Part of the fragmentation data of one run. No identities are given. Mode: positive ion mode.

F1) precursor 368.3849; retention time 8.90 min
119.084 [9] 123.117 [6] 172.124 [10]
183.120 [8] 209.231 [8] 264.852 [7]
279.198 [13] 300.288 [7] 321.812 [6]
331.328 [6] 349.269 [7] 350.343 [7]
366.300 [7] 368.390 [100]

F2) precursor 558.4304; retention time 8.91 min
81.029 [17] 108.085 [16] 117.088 [23]
123.092 [12] 124.085 [100] 157.003 [11]
175.132 [25] 215.124 [11] 283.263 [27]
311.291 [33] 320.135 [13] 371.057 [17]
515.330 [13] 556.363 [25]

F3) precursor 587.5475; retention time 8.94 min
87.046 [14] 154.120 [11] 175.132 [12]
222.107 [8] 237.158 [9] 253.050 [11]
311.292 [14] 584.281 [8] 584.459 [9]
584.557 [14] 585.412 [17] 585.469 [10]
585.567 [12] 587.551 [100]

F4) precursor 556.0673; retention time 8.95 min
81.030 [15] 117.091 [51] 124.085 [100]
135.101 [14] 157.109 [13] 175.131 [53]
186.125 [16] 233.167 [21] 244.157 [17]
273.197 [18] 292.218 [24] 311.292 [14]
554.429 [31] 554.543 [15]

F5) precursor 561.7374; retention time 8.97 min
117.090 [6] 124.086 [12] 215.142 [6]
233.179 [5] 281.291 [17] 282.221 [5]
282.279 [100] 299.305 [22] 309.325 [16]
310.312 [76] 311.310 [7] 327.334 [9]
559.380 [13] 559.467 [5]

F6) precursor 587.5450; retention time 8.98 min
118.066 [58] 163.142 [50] 175.130 [68]
196.138 [89] 228.167 [50] 230.182 [51]
286.211 [84] 311.297 [72] 423.178 [51]
584.462 [69] 584.568 [100] 585.393 [54]
585.490 [80] 585.562 [82]

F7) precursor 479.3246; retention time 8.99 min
87.040 [3] 98.983 [100] 116.994 [12]
149.134 [2] 267.172 [19] 268.175 [5]
435.356 [19] 436.364 [8] 437.360 [2]
479.323 [9]

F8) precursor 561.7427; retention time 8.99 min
117.092 [5] 124.087 [10] 215.143 [3]
279.233 [3] 281.296 [9] 282.278 [100]
283.283 [5] 299.306 [9] 309.327 [11]
310.310 [74] 311.313 [7] 327.336 [10]
515.318 [5] 559.382 [17]

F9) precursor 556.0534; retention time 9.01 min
81.030 [33] 87.043 [33] 117.090 [78]
118.093 [14] 124.086 [100] 186.123 [35]
207.133 [23] 233.174 [30] 273.181 [22]
316.950 [15] 553.350 [17] 553.419 [22]
554.422 [50] 554.545 [14]

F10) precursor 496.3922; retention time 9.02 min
98.983 [100] 116.993 [11] 267.171 [15]
285.161 [2] 381.357 [2] 435.297 [2]
435.357 [21] 436.353 [3] 453.325 [2]
454.340 [3] 457.345 [9] 458.353 [2]
494.564 [33]

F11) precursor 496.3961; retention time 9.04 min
98.983 [100] 116.993 [8] 187.033 [3]
267.173 [11] 435.360 [15] 436.365 [3]
437.356 [2] 457.343 [7] 494.496 [2]
494.567 [39]

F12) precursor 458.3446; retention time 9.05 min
129.071 [12] 133.083 [10] 139.150 [13]
170.128 [14] 175.131 [8] 210.029 [9]
233.202 [8] 247.192 [8] 289.157 [22]
300.813 [6] 327.829 [8] 331.214 [9]
439.254 [7] 458.342 [100]

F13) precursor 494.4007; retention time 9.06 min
98.983 [100] 116.991 [10] 267.167 [15]
435.311 [3] 435.359 [19] 436.359 [8]
453.332 [6] 457.331 [3]

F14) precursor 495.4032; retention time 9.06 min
85.098 [2] 98.983 [100] 116.994 [4]
187.035 [2] 267.169 [18] 268.177 [2]
435.361 [24] 436.363 [5] 437.365 [3]
457.341 [6] 458.339 [3]

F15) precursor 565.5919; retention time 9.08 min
132.100 [2] 281.291 [9] 282.279 [79]
283.282 [20] 284.285 [3] 299.307 [15]
300.287 [3] 309.326 [13] 310.311 [100]
311.313 [21] 327.336 [23] 328.341 [3]
562.590 [2]

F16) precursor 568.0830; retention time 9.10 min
98.987 [3] 281.295 [14] 282.280 [99]
283.283 [21] 284.287 [3] 299.307 [18]
300.309 [5] 309.329 [15] 310.310 [100]
311.311 [21] 312.312 [3] 327.335 [20]
565.567 [82] 566.572 [27]

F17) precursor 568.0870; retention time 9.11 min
117.089 [5] 132.101 [7] 281.293 [19]
282.241 [5] 282.280 [100] 283.281 [23]
299.305 [20] 309.328 [20] 310.311 [98]
311.313 [21] 327.337 [21] 328.337 [8]
565.568 [91] 566.568 [39]

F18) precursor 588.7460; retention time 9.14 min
117.092 [90] 158.156 [98] 167.054 [88]
175.133 [92] 177.109 [75] 233.167 [67]
248.160 [71] 259.114 [96] 260.178 [83]
338.314 [69] 388.259 [77] 405.783 [83]
586.027 [100] 586.905 [62]

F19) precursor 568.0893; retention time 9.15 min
117.088 [17] 175.133 [21] 233.176 [6]
281.295 [14] 282.277 [88] 283.281 [22]
299.302 [17] 300.303 [8] 309.323 [15]
310.310 [100] 311.314 [20] 327.340 [9]
565.568 [98] 566.570 [54]

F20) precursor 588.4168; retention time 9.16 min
157.104 [71] 157.120 [47] 157.173 [48]
168.076 [50] 185.135 [65] 186.124 [100]
215.144 [68] 233.179 [58] 234.175 [45]
242.193 [60] 302.209 [58] 473.218 [52]
494.005 [53] 586.401 [74]

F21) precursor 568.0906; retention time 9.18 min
117.090 [12] 146.109 [5] 233.174 [5]
281.296 [12] 282.278 [100] 283.283 [13]
299.304 [22] 300.306 [6] 309.325 [15]
310.310 [84] 311.311 [19] 327.338 [11]
565.569 [82] 566.568 [35]

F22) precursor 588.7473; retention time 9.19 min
99.081 [23] 117.090 [100] 185.085 [37]
247.836 [25] 302.165 [37] 310.304 [36]
313.197 [35] 409.262 [26] 505.361 [27]
551.426 [33] 557.253 [24] 569.658 [27]
585.402 [37] 585.565 [37]

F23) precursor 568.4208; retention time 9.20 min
117.090 [14] 175.133 [5] 233.178 [6]
281.298 [13] 282.278 [78] 283.284 [19]
299.307 [23] 309.329 [11] 310.310 [100]
311.312 [13] 312.316 [6] 327.338 [18]
565.566 [77] 566.569 [57]

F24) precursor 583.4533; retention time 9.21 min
81.032 [24] 89.059 [30] 117.088 [25]
157.121 [23] 175.135 [21] 215.145 [23]
301.216 [16] 302.204 [21] 325.220 [13]
372.238 [14] 389.261 [21] 447.299 [22]
580.251 [15] 583.452 [100]

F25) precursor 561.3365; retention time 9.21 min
124.086 [95] 131.082 [10] 147.113 [8]
281.287 [9] 282.278 [100] 291.044 [8]
309.328 [14] 310.310 [74] 327.329 [26]
359.354 [10] 439.007 [8] 533.297 [10]
559.184 [9] 559.377 [85]

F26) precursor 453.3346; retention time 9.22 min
97.099 [2] 98.983 [38] 183.171 [2]
186.884 [2] 187.035 [46] 188.038 [7]
205.044 [4] 261.184 [2] 267.170 [5]
277.106 [2] 435.357 [5] 436.369 [3]
451.224 [2] 453.331 [100]

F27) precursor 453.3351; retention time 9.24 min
98.983 [15] 116.997 [3] 140.066 [3]
159.044 [2] 175.106 [3] 187.036 [75]
188.044 [4] 253.884 [3] 267.172 [5]
338.124 [3] 433.325 [2] 436.345 [5]
437.376 [3] 453.338 [100]

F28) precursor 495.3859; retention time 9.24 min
98.983 [100] 116.994 [8] 119.088 [2]
187.035 [7] 267.171 [14] 268.174 [4]
435.362 [18] 436.357 [8] 453.335 [10]
454.331 [3] 457.340 [7]

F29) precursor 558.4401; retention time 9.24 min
87.044 [16] 124.087 [100] 125.086 [6]
145.084 [7] 207.131 [7] 223.926 [6]
255.218 [7] 301.057 [7] 311.289 [6]
355.080 [7] 371.061 [6] 445.254 [7]
555.447 [7] 556.364 [7]

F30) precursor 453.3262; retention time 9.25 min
87.045 [5] 95.015 [6] 98.982 [61]
116.993 [10] 177.109 [5] 187.035 [100]
188.037 [24] 205.049 [20] 263.202 [5]
276.146 [7] 411.291 [6] 433.372 [6]
435.358 [10] 436.368 [7]

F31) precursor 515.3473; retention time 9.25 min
84.063 [17] 98.983 [100] 121.011 [23]
129.055 [25] 161.131 [25] 176.959 [18]
203.135 [30] 215.147 [36] 431.351 [35]
437.324 [18] 469.022 [26] 469.999 [26]
479.322 [32] 512.508 [30]

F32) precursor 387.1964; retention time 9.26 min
89.058 [7] 131.091 [6] 181.049 [6]
264.271 [9] 267.031 [10] 283.147 [6]
295.207 [7] 338.341 [9] 353.056 [5]
371.235 [10] 385.203 [5] 385.257 [35]
385.289 [15] 387.200 [100]

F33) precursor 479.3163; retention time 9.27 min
98.983 [100] 116.996 [3] 267.169 [18]
268.174 [2] 285.175 [2] 311.134 [3]
435.364 [13] 436.364 [9] 459.291 [2]

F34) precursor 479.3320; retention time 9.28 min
98.983 [100] 116.994 [12] 267.169 [10]
311.134 [2] 435.364 [16] 436.368 [5]

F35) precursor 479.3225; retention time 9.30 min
80.974 [2] 98.983 [100] 116.993 [6]
124.937 [2] 267.172 [6] 268.177 [3]
282.292 [2] 285.185 [2] 311.130 [2]
435.357 [13] 436.364 [9] 479.324 [19]

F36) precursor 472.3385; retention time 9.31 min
85.101 [13] 98.983 [100] 203.136 [8]
267.175 [23] 300.233 [13] 339.109 [8]
411.307 [8] 427.262 [19] 427.311 [9]
435.362 [33] 469.355 [8]

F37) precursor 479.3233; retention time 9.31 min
85.102 [2] 98.983 [100] 116.995 [3]
124.939 [3] 267.171 [14] 285.182 [2]
435.359 [9] 436.360 [3] 437.367 [4]
477.281 [2] 479.326 [20]

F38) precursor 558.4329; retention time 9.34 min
87.044 [22] 88.047 [7] 98.984 [16]
124.086 [100] 125.084 [8] 166.098 [8]
203.128 [8] 282.276 [6] 389.082 [6]
515.039 [7] 536.508 [8] 541.553 [6]
556.382 [11] 556.563 [7]

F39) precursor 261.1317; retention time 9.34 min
113.058 [7] 191.078 [7] 223.887 [10]
259.161 [7] 261.129 [100]

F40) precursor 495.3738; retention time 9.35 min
87.042 [2] 98.982 [100] 116.994 [7]
267.170 [20] 268.177 [3] 435.359 [21]
436.362 [7] 457.346 [7]

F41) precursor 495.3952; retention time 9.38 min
80.973 [2] 98.983 [100] 116.993 [11]
267.175 [13] 268.169 [2] 285.186 [2]
435.362 [24] 436.361 [7] 457.340 [7]

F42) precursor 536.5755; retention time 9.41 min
101.069 [34] 198.910 [13] 281.294 [15]
282.275 [33] 283.288 [12] 284.300 [9]
326.817 [7] 377.188 [8] 476.296 [7]
479.292 [7] 479.320 [11] 534.403 [8]
534.557 [7] 536.581 [100]

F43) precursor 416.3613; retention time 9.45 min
98.985 [4] 123.077 [4] 135.081 [4]
151.075 [71] 152.076 [5] 176.086 [5]
177.092 [10] 191.110 [11] 192.114 [6]
200.101 [4] 220.138 [5] 262.184 [4]
295.072 [4] 416.365 [100]

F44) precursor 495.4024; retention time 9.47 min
98.983 [100] 116.994 [3] 267.116 [2]
267.166 [13] 285.183 [3] 435.363 [23]
436.371 [6] 457.344 [6] 493.225 [2]

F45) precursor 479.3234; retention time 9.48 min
98.983 [100] 116.994 [10] 239.190 [2]
267.172 [12] 268.179 [4] 311.132 [3]
435.362 [13] 436.370 [7] 477.275 [3]
479.321 [47]

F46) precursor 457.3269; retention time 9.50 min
124.042 [24] 171.138 [33] 188.041 [38]
189.036 [29] 265.251 [27] 289.062 [45]
289.150 [34] 325.161 [37] 455.342 [100]

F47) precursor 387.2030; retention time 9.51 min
119.085 [31] 133.087 [33] 223.059 [31]
225.045 [34] 239.937 [27] 259.240 [44]
265.022 [29] 338.088 [43] 338.339 [26]
341.190 [57] 371.227 [44] 385.216 [30]
385.262 [100] 385.296 [89]

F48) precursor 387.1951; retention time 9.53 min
89.059 [6] 99.045 [9] 171.041 [5]
175.107 [7] 269.179 [5] 288.056 [5]
339.344 [6] 341.192 [11] 342.195 [11]
345.142 [9] 350.144 [15] 385.256 [22]
385.314 [10] 387.198 [100]

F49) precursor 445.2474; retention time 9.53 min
90.059 [26] 139.031 [24] 168.078 [26]
214.016 [32] 223.154 [21] 307.302 [32]
308.274 [26] 353.226 [20] 399.227 [44]
403.743 [24] 421.043 [22] 442.364 [25]
443.302 [100] 443.338 [89]

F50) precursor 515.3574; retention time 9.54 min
80.051 [7] 97.063 [6] 188.904 [8]
273.244 [8] 275.102 [7] 286.882 [7]
369.225 [6] 470.305 [7] 479.333 [8]
512.443 [5] 513.159 [9] 513.385 [12]
513.511 [8] 515.354 [100]

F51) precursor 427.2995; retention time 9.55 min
148.115 [6] 166.096 [5] 179.068 [7]
226.209 [5] 367.202 [5] 409.378 [3]
425.297 [8] 425.337 [6] 425.397 [5]
427.304 [100]

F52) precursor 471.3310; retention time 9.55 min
98.984 [5] 167.059 [8] 205.203 [9]
276.277 [6] 341.232 [8] 363.177 [6]
425.330 [5] 457.190 [5] 468.345 [5]
469.081 [5] 469.288 [5] 469.371 [5]
471.326 [100]

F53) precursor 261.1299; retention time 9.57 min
156.176 [7] 188.087 [12] 205.132 [5]
261.131 [100]

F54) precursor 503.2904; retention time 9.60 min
247.203 [43] 311.146 [27] 335.149 [30]
386.740 [43] 457.277 [100] 487.248 [44]
501.283 [32] 501.338 [87] 501.395 [75]

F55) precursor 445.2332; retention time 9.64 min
88.044 [20] 91.053 [11] 117.091 [12]
167.064 [12] 194.844 [14] 333.132 [16]
399.214 [12] 399.244 [18] 400.242 [14]
439.155 [11] 441.725 [9] 442.366 [11]
443.303 [32] 443.335 [100]

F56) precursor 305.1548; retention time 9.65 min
116.063 [5] 217.098 [6] 242.120 [8]
245.118 [11] 303.144 [8] 305.155 [100]

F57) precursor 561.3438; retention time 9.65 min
124.084 [10] 125.086 [6] 133.083 [5]
184.833 [6] 221.223 [6] 282.277 [24]
282.325 [7] 284.294 [6] 310.314 [10]
477.268 [6] 516.312 [7] 558.388 [14]
559.380 [100] 559.512 [44]

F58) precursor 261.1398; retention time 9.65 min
260.134 [5] 260.175 [12] 261.078 [10]
261.129 [100]

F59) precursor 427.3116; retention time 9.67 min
89.057 [92] 90.974 [65] 119.038 [70]
135.069 [100] 161.096 [46] 180.079 [68]
220.141 [54] 331.260 [78] 407.310 [54]
425.312 [54] 425.372 [68]

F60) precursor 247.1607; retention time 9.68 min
83.059 [4] 124.086 [100] 125.083 [15]
148.087 [15] 150.145 [3] 188.115 [4]
189.107 [6] 206.146 [9] 230.128 [5]

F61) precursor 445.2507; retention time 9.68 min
83.049 [13] 90.976 [15] 107.966 [30]
184.890 [15] 289.197 [14] 292.837 [10]
377.044 [11] 383.091 [15] 399.237 [23]
399.760 [9] 400.226 [20] 426.313 [15]
429.075 [11] 443.329 [100]

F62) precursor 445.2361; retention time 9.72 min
283.150 [6] 398.257 [7] 399.239 [16]
430.239 [5] 443.158 [9] 443.304 [31]
445.242 [100]

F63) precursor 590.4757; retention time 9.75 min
132.963 [9] 173.130 [7] 310.310 [13]
435.215 [7] 461.357 [9] 503.319 [7]
565.404 [7] 587.419 [12] 587.547 [40]
588.409 [15] 588.450 [9] 588.543 [22]
588.921 [9] 590.479 [100]

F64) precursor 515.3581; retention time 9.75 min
98.986 [9] 112.048 [7] 133.083 [7]
190.899 [6] 256.262 [7] 332.797 [7]
469.301 [6] 470.323 [6] 474.055 [6]
498.310 [7] 499.340 [7] 513.020 [7]
513.503 [6] 515.357 [100]

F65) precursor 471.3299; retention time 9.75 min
80.949 [6] 85.101 [6] 261.131 [7]
289.206 [4] 305.209 [4] 410.254 [5]
468.306 [3] 468.429 [6] 469.228 [7]
469.401 [4] 471.328 [100]

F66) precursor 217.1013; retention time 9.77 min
153.938 [5] 217.102 [100]

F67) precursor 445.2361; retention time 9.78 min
87.044 [5] 151.154 [4] 227.124 [4]
399.227 [9] 442.283 [4] 443.333 [18]
445.242 [100]

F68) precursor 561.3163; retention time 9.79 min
87.042 [10] 124.086 [7] 266.977 [7]
282.275 [9] 385.218 [5] 411.283 [8]
419.164 [6] 479.328 [7] 515.309 [8]
517.315 [6] 543.355 [5] 559.385 [69]
559.522 [21] 561.323 [100]

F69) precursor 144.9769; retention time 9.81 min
117.976 [3] 121.965 [100] 122.965 [3]
131.961 [13]

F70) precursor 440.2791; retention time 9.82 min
87.044 [16] 98.982 [10] 107.962 [7]
163.152 [8] 203.127 [9] 329.153 [10]
330.166 [10] 400.991 [9] 423.327 [11]
427.306 [10] 437.889 [10] 438.236 [23]
438.505 [100] 440.283 [16]

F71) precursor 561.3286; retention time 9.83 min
99.081 [7] 124.088 [13] 128.126 [7]
191.103 [8] 282.281 [21] 309.315 [8]
310.318 [11] 515.333 [7] 516.308 [7]
558.486 [9] 559.272 [8] 559.381 [100]
559.516 [27] 561.329 [89]

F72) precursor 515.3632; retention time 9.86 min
144.031 [56] 146.981 [61] 154.097 [44]
177.116 [61] 224.236 [66] 240.126 [51]
299.277 [46] 329.793 [100] 415.807 [44]
453.000 [51] 458.356 [90] 470.322 [80]
512.376 [90] 513.367 [85]

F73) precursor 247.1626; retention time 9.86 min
124.085 [100] 125.089 [9] 136.127 [11]
148.082 [4] 149.088 [4] 166.117 [7]
182.974 [6] 245.141 [4] 247.165 [18]

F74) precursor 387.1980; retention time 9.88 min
90.974 [4] 211.136 [3] 295.168 [3]
339.351 [5] 341.176 [3] 344.225 [4]
349.198 [4] 371.222 [5] 385.158 [4]
385.199 [3] 385.253 [35] 385.293 [15]
387.197 [100]

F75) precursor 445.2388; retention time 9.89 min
107.965 [21] 162.094 [7] 165.087 [7]
187.027 [8] 399.233 [16] 400.232 [5]
442.365 [7] 443.164 [4] 443.206 [5]
443.248 [10] 443.317 [23] 445.240 [100]

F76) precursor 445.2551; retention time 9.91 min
140.042 [22] 207.034 [19] 278.827 [22]
290.017 [23] 297.199 [27] 382.209 [29]
399.227 [100] 400.231 [15] 407.440 [29]
443.324 [96]

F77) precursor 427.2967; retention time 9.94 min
99.080 [7] 121.107 [6] 143.857 [6]
171.133 [7] 207.106 [7] 222.187 [7]
226.873 [8] 357.148 [8] 408.936 [9]
409.323 [7] 410.380 [7] 424.447 [7]
425.464 [7] 427.303 [100]

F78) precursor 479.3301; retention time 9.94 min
85.097 [4] 98.984 [21] 124.922 [4]
124.935 [8] 142.945 [4] 161.062 [4]
265.718 [5] 269.050 [5] 311.134 [12]
435.121 [5] 435.357 [8] 476.302 [4]
477.277 [4] 479.323 [100]

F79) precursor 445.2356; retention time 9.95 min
123.005 [6] 270.723 [8] 280.100 [4]
341.188 [6] 399.230 [5] 401.233 [6]
429.097 [6] 443.250 [4] 443.296 [35]
443.333 [28] 445.241 [100]

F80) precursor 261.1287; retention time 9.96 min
90.974 [6] 131.045 [10] 191.893 [9]
233.901 [7] 237.882 [12] 243.899 [9]
252.895 [6] 259.276 [5] 261.130 [100]

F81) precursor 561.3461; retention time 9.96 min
101.100 [12] 124.086 [19] 341.206 [10]
479.330 [19] 487.544 [10] 515.319 [33]
516.339 [19] 532.524 [11] 546.522 [19]
558.377 [12] 559.300 [26] 559.382 [100]
559.512 [42] 559.699 [13]

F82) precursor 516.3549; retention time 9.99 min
84.055 [19] 163.003 [15] 247.171 [12]
268.169 [11] 305.196 [19] 445.893 [15]
469.314 [11] 472.328 [14] 475.997 [11]
479.311 [24] 484.218 [20] 503.560 [22]
513.413 [16] 516.359 [100]

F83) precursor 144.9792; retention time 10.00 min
118.968 [4] 121.966 [100] 123.969 [3]
131.962 [16] 144.981 [36]

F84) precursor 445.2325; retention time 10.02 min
103.037 [29] 107.967 [29] 165.917 [27]
235.114 [29] 291.289 [33] 331.240 [33]
341.144 [30] 341.198 [50] 371.217 [28]
399.243 [33] 443.226 [40] 443.276 [84]
443.306 [88] 443.331 [100]

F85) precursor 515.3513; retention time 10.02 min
140.073 [7] 167.057 [10] 252.770 [8]
282.277 [6] 348.993 [7] 458.343 [9]
479.320 [9] 494.231 [6] 496.350 [7]
513.234 [8] 513.333 [7] 513.373 [8]
513.519 [11] 515.357 [100]

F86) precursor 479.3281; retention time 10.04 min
98.984 [31] 140.070 [4] 169.196 [3]
251.039 [2] 267.171 [4] 292.811 [3]
311.136 [8] 329.149 [5] 396.085 [3]
465.320 [2] 466.370 [3] 477.173 [2]
477.293 [3] 479.322 [100]

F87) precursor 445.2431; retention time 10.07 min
112.049 [6] 133.106 [5] 208.909 [8]
219.065 [7] 261.118 [4] 303.140 [4]
341.189 [4] 344.160 [7] 397.217 [7]
399.233 [13] 404.972 [4] 438.913 [6]
443.300 [14] 445.239 [100]

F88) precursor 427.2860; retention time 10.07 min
90.976 [88] 167.071 [66] 173.091 [56]
176.092 [78] 179.103 [66] 238.300 [72]
240.149 [59] 246.100 [59] 289.148 [100]
295.156 [81] 342.199 [59] 344.024 [72]
381.250 [94] 424.931 [78]

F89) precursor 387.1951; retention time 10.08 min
80.947 [4] 90.974 [6] 93.069 [4]
103.072 [4] 115.963 [6] 259.133 [4]
341.192 [14] 385.255 [45] 385.294 [10]
387.197 [100]

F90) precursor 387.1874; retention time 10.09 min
167.084 [16] 172.104 [32] 201.044 [28]
305.146 [20] 341.189 [28] 371.226 [23]
382.840 [13] 384.282 [16] 385.210 [16]
385.252 [100] 385.286 [77]

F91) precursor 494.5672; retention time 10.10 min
97.100 [13] 98.984 [11] 100.855 [7]
131.071 [8] 133.084 [12] 165.087 [6]
223.064 [10] 240.233 [7] 270.319 [6]
375.214 [8] 381.802 [6] 453.332 [17]
492.301 [8] 494.570 [100]

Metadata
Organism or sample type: Homo sapiens
Mass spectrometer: maXis
Study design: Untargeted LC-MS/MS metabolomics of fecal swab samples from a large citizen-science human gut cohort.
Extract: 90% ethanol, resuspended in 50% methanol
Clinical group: healthy
Material: feces
Study: AmericanGut3K dataset
Repository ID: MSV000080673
